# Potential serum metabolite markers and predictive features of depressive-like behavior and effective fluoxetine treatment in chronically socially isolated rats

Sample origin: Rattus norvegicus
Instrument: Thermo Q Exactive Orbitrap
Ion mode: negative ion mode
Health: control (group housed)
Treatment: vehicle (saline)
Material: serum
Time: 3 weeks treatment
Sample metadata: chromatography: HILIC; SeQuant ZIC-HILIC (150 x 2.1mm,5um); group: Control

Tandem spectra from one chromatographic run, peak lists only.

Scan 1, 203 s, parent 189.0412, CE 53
129.0205:100 99.0098:74 71.0137:36 91.9759:35 189.0423:34 179.1502:33 117.8400:33 144.1289:28 60.8990:25

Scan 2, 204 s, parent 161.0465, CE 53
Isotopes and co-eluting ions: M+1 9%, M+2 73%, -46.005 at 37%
161.0469:100 112.3274:58 112.4360:56 136.6857:55 61.7517:52

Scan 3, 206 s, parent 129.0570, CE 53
84.9436:100 129.0580:65 108.1457:53 52.0037:52

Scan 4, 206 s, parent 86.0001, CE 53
86.0001:100 82.3813:19 78.3809:16 66.6514:16 59.6684:14 78.4647:14 60.5453:13

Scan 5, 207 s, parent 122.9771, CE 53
79.9577:100 122.9770:23 94.9818:20 94.2795:3 67.1066:3

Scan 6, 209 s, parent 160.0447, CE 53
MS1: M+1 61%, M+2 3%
58.0296:100 89.8271:46 81.6105:33 58.0687:30 71.5138:30 106.9233:30 63.1402:28 55.1950:27

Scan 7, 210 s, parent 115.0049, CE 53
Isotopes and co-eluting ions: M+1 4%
71.0138:100 91.9739:68 55.9446:36

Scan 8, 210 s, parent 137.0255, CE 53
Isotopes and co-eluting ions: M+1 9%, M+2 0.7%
94.0387:100 93.0354:17 66.0431:3

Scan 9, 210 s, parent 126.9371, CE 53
82.9465:100 91.9758:80

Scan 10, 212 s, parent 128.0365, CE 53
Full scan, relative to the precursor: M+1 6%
128.0365:100 82.0302:3 84.0456:1

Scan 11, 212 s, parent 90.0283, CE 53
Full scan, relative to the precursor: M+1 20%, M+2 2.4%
90.0285:100 51.0136:2 56.9843:2 51.2266:2

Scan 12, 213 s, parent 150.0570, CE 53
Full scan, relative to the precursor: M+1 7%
93.0354:100 150.0571:30 118.0313:5

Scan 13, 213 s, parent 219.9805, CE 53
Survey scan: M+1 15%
94.0388:100 138.0291:34 93.0355:20 219.9793:8 140.0341:5 98.9569:4 96.0433:3

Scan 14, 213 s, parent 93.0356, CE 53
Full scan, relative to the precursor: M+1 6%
93.0355:100 65.0397:5 75.0243:1

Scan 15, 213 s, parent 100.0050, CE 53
100.0053:100 88.8155:21 65.7795:17 52.7548:17 66.0167:16 51.7248:16

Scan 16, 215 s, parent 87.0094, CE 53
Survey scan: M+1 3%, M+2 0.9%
87.0093:100 59.0137:10 76.0721:5 56.8895:5

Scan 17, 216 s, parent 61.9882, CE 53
61.9883:100

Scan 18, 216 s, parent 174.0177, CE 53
94.0389:100 79.9579:68 165.9974:23 105.8732:22 101.0178:21 52.0011:20

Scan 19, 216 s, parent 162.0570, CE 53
162.0573:100 134.0260:26 91.0034:9 73.0334:8

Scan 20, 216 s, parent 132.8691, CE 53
132.8692:100 71.0140:16 87.0459:8 57.0344:7 72.9933:6 75.0088:6 87.0092:5 91.9739:5 89.0252:5

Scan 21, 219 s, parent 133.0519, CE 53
133.0519:100 72.9931:36 71.0138:33 113.0444:27 91.9748:26

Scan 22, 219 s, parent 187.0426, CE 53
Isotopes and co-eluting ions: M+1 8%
115.0222:100 187.0429:72 98.4342:4 82.6025:4 99.1183:4 64.6806:4 88.5373:4 50.8015:3

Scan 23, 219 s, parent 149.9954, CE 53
93.0355:100 149.9962:12 91.9752:6 132.8756:6 106.0065:5

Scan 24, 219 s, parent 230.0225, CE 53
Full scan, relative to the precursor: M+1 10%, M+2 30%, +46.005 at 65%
107.0387:100 150.0574:56 91.9753:49 93.1302:46 52.0590:37

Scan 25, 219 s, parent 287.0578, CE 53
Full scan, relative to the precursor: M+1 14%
115.0222:100 287.0588:51 91.9735:30 229.1202:15

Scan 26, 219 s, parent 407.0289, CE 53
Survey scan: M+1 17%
93.0354:100 227.9042:54 115.6603:49 130.5075:48 64.8164:48 93.3530:44

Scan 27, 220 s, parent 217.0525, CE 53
93.0354:100 137.0257:32 96.9610:4

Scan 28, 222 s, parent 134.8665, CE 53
134.8667:100 91.9740:13 99.9268:13

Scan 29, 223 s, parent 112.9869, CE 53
68.9958:100 54.0170:13 53.0105:11 59.9906:10

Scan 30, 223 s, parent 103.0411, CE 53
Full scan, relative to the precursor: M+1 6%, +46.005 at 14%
59.0137:100 91.9728:85 103.0414:68 91.9785:51 73.0298:36 66.9071:33 57.0344:30 78.0406:26

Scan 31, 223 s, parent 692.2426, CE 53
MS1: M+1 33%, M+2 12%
93.0354:100 137.0260:21 91.9760:15 216.9795:6 350.6854:5

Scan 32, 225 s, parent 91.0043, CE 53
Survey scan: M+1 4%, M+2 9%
80.8444:100 88.7259:92 59.6974:85 73.7136:84 57.1924:80 64.4714:78

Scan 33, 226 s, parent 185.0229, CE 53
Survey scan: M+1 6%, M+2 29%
158.7933:100 91.9762:98 165.6702:82 181.7557:79 74.3078:79 94.6648:73

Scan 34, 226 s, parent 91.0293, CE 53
91.0297:100 84.5016:46 52.0730:41

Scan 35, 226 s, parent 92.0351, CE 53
92.0353:100 52.7119:27 77.5306:25

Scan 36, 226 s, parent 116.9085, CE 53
99.9268:100 73.0298:70 71.0504:31

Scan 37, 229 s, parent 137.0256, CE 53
93.0355:100 65.0398:4 84.0438:4

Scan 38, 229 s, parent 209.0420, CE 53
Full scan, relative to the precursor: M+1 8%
165.0434:100 91.9744:91 85.0038:85 74.7188:80 124.3289:78 104.3240:76

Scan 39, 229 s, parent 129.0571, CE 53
84.9434:100 79.8995:95 81.2440:92 68.9981:91 60.7327:90 58.4589:87

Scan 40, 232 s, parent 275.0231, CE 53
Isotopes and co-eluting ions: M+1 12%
275.0204:100 91.9748:88 79.9577:78 59.0137:75 195.0654:55 57.9757:50 115.9670:48

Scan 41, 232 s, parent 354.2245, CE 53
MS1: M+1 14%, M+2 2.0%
61.9883:100

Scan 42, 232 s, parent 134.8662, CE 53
134.8666:100 89.0252:4 92.0593:4 55.8966:3

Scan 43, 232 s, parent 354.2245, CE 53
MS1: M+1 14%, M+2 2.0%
61.9882:100 91.9758:6 280.8967:4 238.8434:4 179.0878:4

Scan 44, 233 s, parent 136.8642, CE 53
93.0351:100 136.8643:78 91.9748:28 133.0366:12

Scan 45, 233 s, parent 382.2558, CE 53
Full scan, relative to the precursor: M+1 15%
61.9883:100 91.9739:15 348.2792:9 235.7608:8 186.8874:8 356.9746:7 252.2668:7 70.9170:6 91.0122:6

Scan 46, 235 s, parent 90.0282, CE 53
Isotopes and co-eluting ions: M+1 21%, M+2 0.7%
90.0285:100

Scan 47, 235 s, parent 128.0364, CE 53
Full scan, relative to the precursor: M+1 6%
128.0370:100 118.1506:17 62.9151:15 59.9166:14 95.8880:14

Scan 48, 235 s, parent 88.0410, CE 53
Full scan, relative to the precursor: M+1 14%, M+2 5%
88.0409:100 59.0137:27 78.5398:16 73.1975:14 73.6349:13

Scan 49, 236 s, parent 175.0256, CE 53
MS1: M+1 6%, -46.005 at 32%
87.0093:100 158.8236:24 119.0916:24 56.0038:21 105.1308:21

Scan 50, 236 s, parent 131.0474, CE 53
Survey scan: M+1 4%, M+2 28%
91.9770:100 88.0411:69 75.0139:51 100.8654:46 66.9231:42 63.9539:41 74.0679:41

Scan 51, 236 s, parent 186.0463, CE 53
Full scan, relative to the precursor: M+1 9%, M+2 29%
114.0259:100 186.0462:88 80.7938:10 121.0114:9 69.7539:8 55.3354:8 83.7428:8 57.7401:7 75.2883:7 69.4563:7

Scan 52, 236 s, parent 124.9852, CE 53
61.9883:100 117.8800:6 94.1801:6 112.8000:5 118.3552:5 101.7306:5 89.1122:5 66.6268:5 89.1776:5 71.1171:5 60.1001:5 72.5868:5

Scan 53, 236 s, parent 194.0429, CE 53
79.9577:100 106.9820:10 80.9657:9

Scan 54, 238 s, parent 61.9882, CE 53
61.9882:100

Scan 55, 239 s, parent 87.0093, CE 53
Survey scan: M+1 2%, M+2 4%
87.0095:100 60.4883:28 69.7042:26 71.1424:26 51.1899:25 63.6951:25 54.3406:24 50.7809:23

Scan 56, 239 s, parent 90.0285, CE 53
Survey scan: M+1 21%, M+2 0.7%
90.0285:100 56.8432:5 50.4487:3

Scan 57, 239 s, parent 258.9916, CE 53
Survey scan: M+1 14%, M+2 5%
135.0465:100 179.0356:42 134.0390:32 258.9917:11 245.9645:6 81.9702:5 56.0421:5

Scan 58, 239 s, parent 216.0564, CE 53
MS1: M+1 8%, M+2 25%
114.0257:100 216.0570:81 131.0994:17 91.9736:16

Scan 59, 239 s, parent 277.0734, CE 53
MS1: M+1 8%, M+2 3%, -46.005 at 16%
277.0738:100 145.0327:90 115.0222:86 91.9756:45 85.0108:36 236.1187:33 160.9422:31 55.9105:25

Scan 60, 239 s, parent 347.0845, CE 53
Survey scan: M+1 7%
61.9883:100 96.4569:34 79.7010:27 85.3419:26 110.6778:26 83.7257:26 110.8725:26 50.7865:26 88.8901:25

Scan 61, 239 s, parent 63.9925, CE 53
63.9925:100 58.8352:1 50.6569:1 51.3691:1 58.7029:1 52.0608:1

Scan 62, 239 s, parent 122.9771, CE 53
79.9577:100 94.9819:19 122.9771:18 85.0883:6

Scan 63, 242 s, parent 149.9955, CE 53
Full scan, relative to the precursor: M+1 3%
149.9951:100 88.6194:51 88.4073:50 60.2482:45 55.9074:38

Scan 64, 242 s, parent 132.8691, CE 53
132.8691:100 91.9734:23 122.7275:11 119.6468:10 73.6502:9 83.4643:9 62.1408:9 51.8625:7

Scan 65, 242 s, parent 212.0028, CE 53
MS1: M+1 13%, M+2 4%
132.0466:100 79.9578:71 131.0393:59 212.0045:58 104.0514:20

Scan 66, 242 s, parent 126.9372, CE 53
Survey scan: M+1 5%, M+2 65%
91.9752:100 87.9658:69 66.0411:60

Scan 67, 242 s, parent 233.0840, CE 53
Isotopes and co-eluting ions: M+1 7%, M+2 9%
233.0843:100 115.0221:76 89.0255:30 210.2622:30 91.9736:28 144.9763:28

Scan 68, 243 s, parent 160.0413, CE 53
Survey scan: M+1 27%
160.0418:100 132.0468:40 61.9883:40 91.9750:27 83.9640:17

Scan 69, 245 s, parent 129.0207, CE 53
85.0301:100 129.0210:73 96.4379:43 80.2646:40 72.1593:38 55.2399:38 79.2065:37

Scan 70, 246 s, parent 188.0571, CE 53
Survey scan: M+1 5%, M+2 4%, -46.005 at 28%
115.0223:100 102.0569:78 70.9199:72 134.7094:72 58.3435:67 53.3555:65 104.2380:62 59.4172:60 61.4270:57

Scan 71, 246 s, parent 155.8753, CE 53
57.9755:100 155.8756:27 77.8826:19 91.9794:19 74.9088:18

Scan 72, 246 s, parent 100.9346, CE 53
100.9353:100 57.0355:80 60.4377:78 60.2753:75 51.5782:73 60.6262:69

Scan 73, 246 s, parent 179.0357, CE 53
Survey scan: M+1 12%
135.0465:100 57.9754:48 134.0381:21 113.0853:16

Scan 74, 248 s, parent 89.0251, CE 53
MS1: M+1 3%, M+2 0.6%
89.0251:100 71.0139:3 87.0094:2
